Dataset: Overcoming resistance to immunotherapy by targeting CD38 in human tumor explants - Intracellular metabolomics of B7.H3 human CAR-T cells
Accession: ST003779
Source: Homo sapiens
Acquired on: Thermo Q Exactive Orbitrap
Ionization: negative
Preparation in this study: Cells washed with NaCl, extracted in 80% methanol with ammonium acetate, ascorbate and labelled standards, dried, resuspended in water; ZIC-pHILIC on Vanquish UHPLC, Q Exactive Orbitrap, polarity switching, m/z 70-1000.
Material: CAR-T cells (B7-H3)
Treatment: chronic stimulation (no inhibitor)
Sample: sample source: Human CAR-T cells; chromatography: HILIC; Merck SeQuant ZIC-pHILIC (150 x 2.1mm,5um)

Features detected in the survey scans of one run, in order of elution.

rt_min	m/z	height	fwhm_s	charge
8.85	282.032	4.9e5	9	-
8.85	390.036	4.2e5	11	-
8.85	290.098	4.0e5	16	-
8.85	275.053	3.9e5	6	-
8.85	378.097	3.4e5	10	-
8.85	283.069	3.3e5	7	-
8.85	169.014	3.2e5	11	-
8.85	140.035	2.0e5	14	-
8.85	142.051	1.6e5	13	-
8.87	335.035	1.5e6	3	-
8.87	331.047	1.5e6	20	-
8.87	275.088	1.4e6	8	-
8.87	162.070	1.4e6	6	-
8.87	208.985	1.4e6	8	-
8.87	237.061	1.3e6	8	-
8.87	275.040	1.3e6	10	-
8.87	201.040	1.2e6	7	-
8.87	141.030	9.4e5	6	-
8.87	237.124	9.0e5	8	-
8.87	112.988	8.6e5	7	-
8.87	171.029	8.6e5	8	-
8.87	247.045	8.6e5	11	-
8.87	549.173	8.5e5	8	-
8.87	277.056	8.5e5	14	-
8.87	363.084	8.0e5	7	-
8.87	367.105	8.0e5	5	-
8.87	276.072	7.9e5	7	-
8.87	246.062	7.9e5	9	-
8.87	351.121	7.8e5	5	-
8.87	390.981	7.6e5	11	-
8.87	378.072	7.1e5	6	-
8.87	114.019	6.7e5	15	-
8.87	151.051	6.7e5	7	-
8.87	203.014	6.4e5	7	-
8.87	271.069	6.2e5	8	-
8.87	187.072	6.1e5	6	-
8.87	209.030	6.1e5	7	-
8.87	409.986	6.0e5	8	-
8.87	144.030	5.9e5	7	-
8.87	206.030	5.4e5	22	-
8.87	125.024	5.4e5	8	-
8.87	330.051	5.3e5	5	-
8.87	607.133	5.2e5	7	-
8.87	329.152	4.9e5	7	-
8.87	199.024	4.9e5	6	-
8.87	220.046	4.7e5	8	-
8.87	288.119	4.7e5	11	-
8.87	130.957	4.6e5	14	-
8.87	330.059	4.3e5	7	-
8.87	407.989	4.2e5	8	-
8.87	158.045	4.1e5	10	-
8.87	141.019	4.1e5	31	-
8.87	551.171	3.8e5	7	-
8.87	609.130	3.7e5	6	-
8.87	263.040	3.6e5	9	-
8.87	168.030	3.6e5	11	-
8.87	210.982	3.5e5	16	-
8.87	258.061	3.5e5	13	-
8.87	362.089	3.4e5	6	-
8.87	302.051	3.4e5	29	-
8.87	233.030	3.2e5	8	-
8.87	268.075	3.2e5	5	-
8.87	229.035	3.1e5	18	-
8.87	244.045	3.1e5	7	-
8.87	214.035	3.0e5	8	-
8.87	262.064	3.0e5	17	-
8.87	207.050	3.0e5	9	-
8.87	152.082	2.9e5	15	-
8.87	467.944	2.8e5	5	-
8.87	249.061	2.8e5	16	-
8.87	170.045	2.8e5	7	-
8.87	246.019	2.6e5	15	-
8.87	377.072	2.5e5	6	-
8.87	273.061	2.4e5	7	-
8.87	199.072	2.4e5	10	-
8.87	409.024	2.3e5	8	-
8.87	211.024	2.1e5	10	-
8.87	366.004	2.1e5	9	-
8.87	127.040	2.0e5	10	-
8.87	398.043	1.9e5	6	-
8.87	203.019	1.8e5	7	-
8.87	205.052	1.7e5	5	-
8.87	128.007	1.6e5	10	-
8.88	175.024	1.4e6	13	-
8.88	170.993	1.2e6	53	-
8.88	82.954	9.0e5	7	-
8.88	379.032	8.7e5	7	-
8.88	350.030	7.6e5	9	-
8.88	323.078	7.4e5	6	-
8.88	362.041	7.4e5	6	-
8.88	383.046	7.0e5	14	-
8.88	396.045	6.8e5	7	-
8.88	335.090	6.7e5	8	-
8.88	350.077	6.4e5	6	-
8.88	142.014	5.3e5	8	-
8.88	271.056	4.2e5	7	-
8.88	170.833	4.2e5	6	-
8.88	163.061	3.9e5	6	-
8.88	228.051	3.5e5	11	-
8.88	367.068	3.4e5	5	-
